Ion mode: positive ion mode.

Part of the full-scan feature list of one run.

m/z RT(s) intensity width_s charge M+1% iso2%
157.999 336 2.7e1 7 - - -
114.966 336 1.2e1 4 - - -
497.202 337 1.5e1 3 - - -
130.009 338 1.7e1 7 - - -
143.962 338 9.1e0 4 - - -
110.018 338 1.7e1 25 - - -
111.989 339 1.9e1 4 - - -
102.016 339 1.2e1 4 - - -
141.961 343 5.1e1 5 - - -
158.003 343 3.5e1 25 - - -
493.137 343 2.9e1 6 - - -
115.966 344 1.6e1 6 - - -
711.198 344 1.1e1 4 - - -
580.141 345 2.5e1 3 - - -
145.932 345 1.7e1 3 - - -
236.946 346 8.1e0 7 - - -
186.956 347 4.1e1 17 - - -
213.151 347 4.1e1 4 - - -
111.985 347 1.7e1 6 - - -
112.019 347 2.0e1 3 - - -
511.196 347 8.1e0 4 - - -
330.067 348 3.2e1 3 - - -
117.955 348 7.8e0 3 - - -
102.090 348 1.3e1 4 - - -
112.958 349 1.3e1 20 - - -
115.965 350 1.3e1 4 - - -
141.961 351 5.4e1 22 - - -
100.512 351 1.4e1 4 - - -
145.933 352 1.0e1 5 - - -
110.017 353 1.6e1 4 - - -
182.989 353 1.4e1 4 - - -
689.186 353 8.1e0 5 - - -
775.192 354 1.8e1 3 - - -
1479.164 354 1.6e1 5 - - -
143.961 354 8.8e0 5 - - -
110.020 355 1.4e1 4 - - -
171.152 355 1.3e1 3 - - -
237.961 355 4.9e1 4 - - -
1429.126 355 1.2e1 4 - - -
102.097 355 7.1e0 4 - - -
139.039 356 3.0e1 2 - - -
121.029 356 2.4e1 4 - - -
169.978 356 1.7e1 5 - - -
1464.113 356 4.5e1 3 - - -
102.013 357 1.5e1 18 - - -
110.019 358 2.3e1 26 - - -
687.180 359 1.5e1 4 - - -
100.508 361 1.4e1 18 - - -
171.988 361 1.3e1 4 - - -
184.983 362 8.1e0 6 - - -
111.981 362 2.4e1 15 - - -
159.970 362 1.8e1 5 - - -
130.011 362 1.1e1 6 - - -
125.964 362 8.0e0 7 - - -
143.958 363 1.0e1 4 - - -
1548.822 363 7.1e0 6 - - -
186.958 363 4.2e1 16 - - -
100.505 363 1.2e1 4 - - -
139.986 364 1.1e1 6 - - -
149.956 364 1.0e1 5 - - -
102.089 364 9.1e0 4 - - -
115.966 364 1.8e1 3 - - -
182.983 364 1.2e1 2 - - -
659.187 365 3.5e1 5 - - -
112.016 365 3.5e1 20 - - -
112.957 365 1.2e1 7 - - -
158.005 368 3.0e1 8 - - -
117.936 368 1.2e1 5 - - -
159.967 369 9.1e0 3 - - -
1429.211 369 7.1e0 3 - - -
126.959 370 1.1e1 6 - - -
115.967 370 2.2e1 6 - - -
114.970 370 1.5e1 4 - - -
241.891 370 1.2e1 4 - - -
111.984 371 2.4e1 15 - - -
100.509 371 1.1e1 5 - - -
141.960 373 4.9e1 16 - - -
102.016 374 1.4e1 6 - - -
112.520 375 6.9e0 8 - - -
102.012 375 1.3e1 10 - - -
117.963 375 7.1e0 5 - - -
112.956 376 1.3e1 4 - - -
659.214 376 9.1e0 5 - - -
143.957 376 6.8e0 4 - - -
139.988 376 1.4e1 7 - - -
258.884 376 9.1e0 4 - - -
159.969 378 1.2e1 6 - - -
287.059 379 2.1e1 4 - - -
241.885 379 1.1e1 7 - - -
102.091 379 7.1e0 9 - - -
179.144 380 2.7e1 3 - - -
112.961 380 1.4e1 7 - - -
111.523 380 8.1e0 7 - - -
115.962 380 1.7e1 8 - - -
186.961 381 4.7e1 6 - - -
613.160 381 3.0e1 3 - - -
110.016 381 2.2e1 5 - - -
115.968 382 1.6e1 6 - - -
778.215 384 3.1e1 5 - - -
875.186 384 1.2e1 2 - - -
